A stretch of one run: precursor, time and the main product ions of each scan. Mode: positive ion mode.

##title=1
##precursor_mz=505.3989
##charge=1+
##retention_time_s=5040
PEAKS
391.462  8
417.223  8
423.156  19
429.367  10
445.220  47
446.196  7
447.394  22
461.396  8
463.564  7
469.522  16
487.428  100
488.457  31
496.740  37
497.465  11
//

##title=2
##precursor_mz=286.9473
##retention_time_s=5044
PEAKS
104.939  100
177.108  8
205.071  11
226.164  11
227.151  27
229.042  8
242.229  5
244.182  12
245.080  8
245.971  5
259.169  5
268.232  22
269.237  44
270.296  5
//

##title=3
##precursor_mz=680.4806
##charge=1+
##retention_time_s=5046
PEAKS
538.082  11
595.302  23
598.254  11
620.401  28
621.426  20
622.431  24
623.363  15
624.463  33
637.733  8
644.610  10
645.524  8
661.863  10
662.647  100
663.568  53
//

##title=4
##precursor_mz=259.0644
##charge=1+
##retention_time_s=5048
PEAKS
143.065  6
145.077  6
157.000  36
177.074  12
185.062  8
198.187  7
199.142  21
199.930  7
201.050  7
216.048  10
217.046  100
223.252  6
241.136  44
242.181  26
//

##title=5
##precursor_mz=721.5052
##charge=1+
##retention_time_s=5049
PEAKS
184.043  39
464.362  17
465.496  19
633.734  18
636.336  18
637.200  22
639.611  31
661.469  91
662.411  18
663.489  48
677.671  16
702.748  51
703.725  100
704.771  37
//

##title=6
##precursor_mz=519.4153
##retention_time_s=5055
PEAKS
253.200  8
387.154  8
434.083  12
435.236  8
437.271  15
445.431  13
455.803  7
459.365  50
460.405  10
461.417  36
475.524  9
483.349  10
501.498  100
502.519  17
//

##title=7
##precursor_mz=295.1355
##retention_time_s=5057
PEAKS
123.045  9
178.996  13
195.044  6
207.039  9
221.144  10
235.090  29
237.117  34
239.158  6
249.157  11
253.111  11
259.179  6
267.096  9
276.314  10
277.135  100
//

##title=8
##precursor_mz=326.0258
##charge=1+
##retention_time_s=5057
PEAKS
98.984  16
153.070  3
163.035  3
183.022  3
216.989  4
223.995  22
224.979  53
233.037  7
249.974  11
251.047  4
266.006  14
266.987  100
267.012  16
267.993  6
//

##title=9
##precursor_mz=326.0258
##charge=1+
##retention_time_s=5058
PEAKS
133.047  7
197.140  12
245.030  22
251.000  44
253.225  12
266.227  7
267.067  100
268.288  8
269.195  10
285.189  13
291.304  11
308.305  21
309.251  48
310.352  12
//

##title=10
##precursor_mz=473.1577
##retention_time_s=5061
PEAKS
95.085  4
103.075  10
104.992  17
109.101  4
116.968  19
181.082  5
195.036  100
197.077  4
237.083  23
296.941  7
305.094  10
320.966  4
361.157  66
417.219  68
//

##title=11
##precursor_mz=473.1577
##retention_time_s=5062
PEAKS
195.071  10
237.026  100
291.071  4
363.108  5
388.201  9
391.177  5
399.399  4
413.312  14
415.208  9
417.271  79
431.300  4
454.402  7
455.407  27
456.447  6
//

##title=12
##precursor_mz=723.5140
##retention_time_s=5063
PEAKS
599.536  100
600.648  20
625.561  14
638.325  18
639.290  18
662.830  15
663.668  41
665.238  33
679.649  14
681.458  45
687.640  11
704.968  26
705.690  40
706.618  51
//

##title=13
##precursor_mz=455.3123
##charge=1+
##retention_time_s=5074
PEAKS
315.176  34
323.148  16
325.248  18
329.235  19
359.043  16
370.054  19
371.178  15
372.978  54
381.314  19
395.176  52
397.229  32
436.513  17
437.387  100
438.426  22
//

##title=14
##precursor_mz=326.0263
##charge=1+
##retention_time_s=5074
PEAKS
222.994  3
223.978  9
224.979  35
265.005  3
266.006  41
266.990  100
//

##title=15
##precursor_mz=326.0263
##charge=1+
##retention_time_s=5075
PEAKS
193.175  8
233.211  8
263.234  12
264.218  10
265.159  19
266.024  100
267.194  36
268.147  9
284.144  8
290.253  11
291.254  8
307.261  72
308.340  62
309.268  27
//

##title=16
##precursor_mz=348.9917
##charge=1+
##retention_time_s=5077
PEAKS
179.080  8
186.983  13
237.293  7
247.230  8
261.076  8
267.101  26
273.284  7
277.313  8
289.226  31
291.058  16
305.275  10
330.349  16
331.358  100
332.314  12
//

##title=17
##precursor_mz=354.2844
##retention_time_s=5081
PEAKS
103.010  100
175.057  58
266.206  3
269.201  3
294.305  6
295.195  3
296.158  2
312.225  2
318.206  3
336.249  21
337.231  22
//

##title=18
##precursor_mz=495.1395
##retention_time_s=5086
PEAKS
259.065  100
383.141  13
439.204  40
//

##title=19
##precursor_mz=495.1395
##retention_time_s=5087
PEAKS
239.110  2
259.019  100
383.179  5
407.391  3
410.170  2
413.331  7
421.327  3
435.391  8
436.455  2
437.302  6
439.240  79
476.458  8
477.405  17
478.303  4
//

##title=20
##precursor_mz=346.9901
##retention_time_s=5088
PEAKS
186.976  35
262.148  10
265.019  12
285.250  12
287.162  35
288.208  10
289.125  19
301.216  11
303.182  11
305.211  14
311.179  12
328.352  23
329.319  100
330.211  13
//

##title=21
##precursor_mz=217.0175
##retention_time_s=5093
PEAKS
59.052  10
114.143  11
115.038  3
129.061  4
155.048  28
157.064  100
157.938  6
159.104  6
171.220  4
173.156  48
174.022  7
175.061  5
175.975  12
199.174  42
//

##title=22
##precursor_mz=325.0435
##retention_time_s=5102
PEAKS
180.980  11
193.133  9
243.054  9
251.179  12
264.124  8
265.044  68
266.095  19
267.095  25
279.234  17
283.242  16
289.248  12
306.341  28
307.224  100
308.190  8
//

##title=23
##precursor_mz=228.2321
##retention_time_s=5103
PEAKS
128.005  63
167.940  100
169.017  9
170.060  42
170.959  11
175.079  9
182.022  8
185.158  7
186.037  56
187.007  36
192.179  19
193.166  23
210.112  78
211.135  41
//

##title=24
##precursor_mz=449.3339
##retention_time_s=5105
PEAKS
137.132  47
149.024  91
162.000  56
179.028  100
212.878  49
213.198  44
217.245  46
354.213  45
389.227  55
389.293  54
429.021  46
430.373  50
431.349  55
431.399  62
//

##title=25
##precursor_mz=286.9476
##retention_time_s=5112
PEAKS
104.951  100
177.202  4
205.112  6
213.075  5
227.133  11
228.130  7
229.016  11
241.264  4
243.171  5
245.000  7
251.167  5
268.135  11
269.173  38
270.202  9
//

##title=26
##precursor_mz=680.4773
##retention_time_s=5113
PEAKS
537.220  9
595.261  30
596.117  16
598.263  9
620.375  30
621.376  19
622.537  24
623.454  12
624.483  41
644.992  11
645.602  12
662.477  100
663.594  51
671.557  8
//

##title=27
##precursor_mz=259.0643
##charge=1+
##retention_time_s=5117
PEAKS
156.982  18
173.161  5
177.026  26
185.070  9
198.167  10
199.047  21
201.163  9
212.194  9
216.905  100
223.212  6
231.114  15
240.264  17
241.157  64
242.208  23
//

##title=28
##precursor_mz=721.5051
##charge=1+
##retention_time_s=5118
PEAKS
184.008  31
537.659  17
589.539  14
597.552  13
633.235  12
636.127  25
639.510  12
647.681  17
661.376  72
662.967  17
663.652  21
702.720  26
703.625  100
704.608  32
//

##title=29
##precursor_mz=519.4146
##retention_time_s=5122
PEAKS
431.294  8
434.193  11
435.100  12
437.254  13
445.370  11
458.678  9
459.321  43
460.482  10
461.348  25
475.421  9
483.386  13
501.487  100
502.387  27
510.352  7
//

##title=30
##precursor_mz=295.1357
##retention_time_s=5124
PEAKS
95.085  17
109.101  27
123.080  18
138.001  43
162.001  20
178.974  41
179.027  100
180.916  31
207.099  39
235.129  31
237.057  27
237.110  21
277.137  29
277.212  43
//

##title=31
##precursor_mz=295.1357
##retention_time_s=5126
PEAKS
137.121  5
178.942  11
207.203  8
221.118  8
234.270  7
235.172  31
236.213  7
237.054  39
249.217  11
253.155  6
259.284  16
267.279  5
277.221  100
278.272  9
//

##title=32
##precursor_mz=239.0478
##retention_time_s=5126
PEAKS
116.968  42
117.971  18
134.979  3
138.001  23
162.001  11
179.027  36
180.995  16
182.154  5
195.036  47
196.040  100
197.041  31
222.186  2
//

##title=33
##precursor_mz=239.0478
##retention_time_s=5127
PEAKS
124.130  2
133.102  2
177.009  2
179.030  54
181.037  4
182.182  6
193.190  2
195.015  52
196.026  100
197.024  25
203.249  2
220.176  3
221.208  27
222.248  5
//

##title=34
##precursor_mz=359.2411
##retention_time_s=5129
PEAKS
219.195  18
247.274  9
248.932  9
267.275  15
285.162  11
299.096  22
300.163  9
301.198  22
313.324  13
315.267  12
317.159  16
323.326  13
341.369  100
342.182  39
//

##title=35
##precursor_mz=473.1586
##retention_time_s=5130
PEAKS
103.075  8
104.992  13
116.968  15
123.042  4
195.036  100
227.038  5
237.083  20
296.941  5
305.093  17
319.111  4
325.162  5
361.157  62
411.323  4
417.219  64
//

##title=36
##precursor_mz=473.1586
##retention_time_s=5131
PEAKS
195.034  10
237.036  100
290.987  3
361.323  5
391.188  6
399.327  3
413.243  14
415.217  10
417.260  69
431.302  4
437.431  4
454.503  6
455.426  28
456.410  8
//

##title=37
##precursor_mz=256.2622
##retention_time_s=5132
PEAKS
125.135  9
154.029  15
175.075  10
185.165  6
196.108  61
197.241  17
210.183  8
211.143  11
212.984  9
214.085  13
220.132  13
221.210  7
238.222  100
239.176  93
//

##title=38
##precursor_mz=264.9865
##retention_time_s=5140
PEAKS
97.105  4
109.065  6
123.120  5
125.068  6
134.955  5
149.149  9
165.179  4
177.170  5
204.164  5
205.098  14
207.027  6
219.166  5
246.267  11
247.208  100
//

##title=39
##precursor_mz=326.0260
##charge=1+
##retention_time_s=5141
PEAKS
98.984  16
153.070  4
163.034  3
174.992  4
216.989  4
223.995  21
224.979  52
229.103  3
233.037  8
249.974  12
266.005  15
266.987  100
267.012  17
267.993  6
//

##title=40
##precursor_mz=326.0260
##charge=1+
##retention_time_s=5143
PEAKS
133.059  11
137.117  12
174.927  10
197.112  11
245.165  22
250.969  44
253.097  14
266.109  7
267.033  100
269.128  12
285.240  15
291.272  10
308.310  23
309.188  41
//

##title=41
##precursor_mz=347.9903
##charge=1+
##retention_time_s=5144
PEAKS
97.101  25
104.992  69
113.847  18
123.080  26
124.116  18
138.117  19
168.017  19
179.030  21
184.986  100
231.264  20
251.135  20
288.984  69
315.001  17
331.254  28
//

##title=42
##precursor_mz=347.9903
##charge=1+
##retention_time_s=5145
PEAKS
165.187  9
195.173  9
261.236  8
267.093  19
288.239  9
289.176  27
290.990  22
303.351  14
307.192  8
313.354  9
330.315  14
331.223  100
332.263  8
340.362  11
//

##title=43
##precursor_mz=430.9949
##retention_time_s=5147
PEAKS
98.984  100
104.992  26
132.987  2
135.118  2
137.132  2
184.986  3
208.953  18
210.950  10
308.810  2
311.295  93
312.298  17
316.923  4
343.017  4
357.771  2
//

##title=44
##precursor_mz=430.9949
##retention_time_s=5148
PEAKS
209.024  12
237.107  17
311.279  100
312.262  23
318.945  30
320.917  56
343.192  9
349.126  22
370.324  9
371.257  22
372.460  8
373.183  14
412.276  19
413.364  45
//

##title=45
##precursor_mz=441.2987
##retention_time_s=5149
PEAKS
301.224  21
309.155  23
311.100  17
315.222  44
353.220  20
357.280  20
359.131  24
367.305  19
381.164  76
382.230  16
383.143  35
397.208  20
423.394  100
424.361  31
//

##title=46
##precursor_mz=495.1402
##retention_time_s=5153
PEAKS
259.065  100
383.141  9
439.203  38
//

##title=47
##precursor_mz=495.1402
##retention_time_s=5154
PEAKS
259.055  100
383.208  5
407.474  3
410.218  2
413.408  6
434.661  4
435.463  7
437.416  5
439.273  85
459.446  3
476.467  10
477.527  21
478.449  3
//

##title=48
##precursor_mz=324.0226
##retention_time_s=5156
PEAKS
138.000  2
222.977  42
239.000  7
264.003  39
264.987  100
306.169  2
//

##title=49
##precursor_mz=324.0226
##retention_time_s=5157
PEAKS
179.031  29
180.121  16
235.106  17
239.064  24
263.232  26
264.058  60
265.015  44
266.173  18
279.237  13
282.042  18
288.292  13
305.189  70
306.334  100
307.290  43
//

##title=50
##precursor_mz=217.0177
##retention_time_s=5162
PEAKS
59.050  4
114.116  10
115.082  4
131.004  4
135.093  4
155.050  31
156.974  100
158.020  10
173.170  27
175.091  10
176.095  5
198.208  10
199.230  38
200.111  8
//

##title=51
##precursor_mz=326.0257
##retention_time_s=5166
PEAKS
223.978  4
224.979  19
265.005  3
266.006  45
266.990  100
//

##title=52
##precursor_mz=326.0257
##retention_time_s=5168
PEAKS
123.087  13
137.082  11
177.164  12
193.198  12
243.977  12
265.187  18
266.053  100
267.160  40
268.165  12
281.194  10
289.299  24
307.213  70
308.299  79
309.209  26
//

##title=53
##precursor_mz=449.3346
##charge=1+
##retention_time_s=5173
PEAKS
141.075  21
142.115  18
289.276  12
290.123  23
291.208  18
308.194  11
309.198  11
367.233  15
389.255  33
391.382  14
405.303  9
413.399  10
431.310  100
432.287  14
//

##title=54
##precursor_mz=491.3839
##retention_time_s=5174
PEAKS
347.787  7
385.109  7
389.384  7
403.358  10
407.133  12
409.120  30
417.448  9
430.661  9
431.322  35
433.236  22
445.475  8
455.456  16
473.454  100
474.352  32
//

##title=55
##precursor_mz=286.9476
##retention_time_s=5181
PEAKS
104.983  100
155.029  4
177.110  7
205.064  21
226.171  7
227.131  13
229.012  14
241.230  4
243.127  4
244.027  6
245.113  9
268.238  17
269.152  37
270.275  15
//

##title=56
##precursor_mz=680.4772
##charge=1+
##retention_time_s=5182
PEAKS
568.476  8
595.271  30
596.234  9
598.345  15
603.421  8
620.319  22
621.278  20
622.427  25
623.262  11
624.397  27
644.569  14
645.614  13
662.556  100
663.570  50
//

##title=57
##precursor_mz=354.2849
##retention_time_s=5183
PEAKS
103.020  100
119.065  2
175.081  56
222.177  2
268.966  3
294.230  5
296.263  2
319.327  4
336.299  22
337.352  25
//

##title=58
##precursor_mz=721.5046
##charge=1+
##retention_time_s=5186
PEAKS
143.879  5
177.149  6
181.088  5
184.073  100
185.077  14
255.174  5
366.731  5
400.449  5
477.325  5
517.804  6
537.124  6
553.118  6
681.553  5
691.037  5
//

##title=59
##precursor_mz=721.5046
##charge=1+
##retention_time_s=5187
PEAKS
184.000  37
577.443  19
597.611  19
619.584  17
636.062  39
639.163  34
660.900  24
661.593  98
662.792  18
663.639  26
685.961  25
702.850  56
703.641  100
704.604  45
//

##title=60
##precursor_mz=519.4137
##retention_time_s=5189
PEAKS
97.101  21
109.101  45
201.141  18
216.253  19
423.919  20
445.235  28
459.295  27
465.479  20
470.927  21
519.407  100
//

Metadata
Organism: Homo sapiens
MS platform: LTQ Orbitrap Velos
Preparation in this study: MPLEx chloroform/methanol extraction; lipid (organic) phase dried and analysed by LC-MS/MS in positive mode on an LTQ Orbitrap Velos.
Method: lipidomics, positive mode
Time: 12 hours
Treatment: MERS-CoV delta4b mutant infection
Material: Calu-3 2B4 cells
Study: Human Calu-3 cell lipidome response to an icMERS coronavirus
